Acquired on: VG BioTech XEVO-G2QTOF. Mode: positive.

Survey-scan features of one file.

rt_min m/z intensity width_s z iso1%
11.98 226.181 9.2e1 12 - -
12.02 124.114 1.7e2 9 - -
12.05 124.104 4.8e1 3 - -
12.16 225.164 1.0e2 8 - -
12.18 125.114 6.9e1 2 - -
12.22 224.165 4.5e2 14 - -
12.48 226.182 1.5e2 5 - -
12.51 225.165 9.0e1 4 - -
12.59 124.112 3.0e2 7 - -
12.59 91.054 5.0e1 4 - -
12.61 224.164 6.4e2 7 1 15
12.70 93.069 7.1e1 7 - -
13.86 97.967 3.6e1 4 - -
14.25 97.967 2.5e1 5 - -
14.74 97.967 4.3e1 4 - -
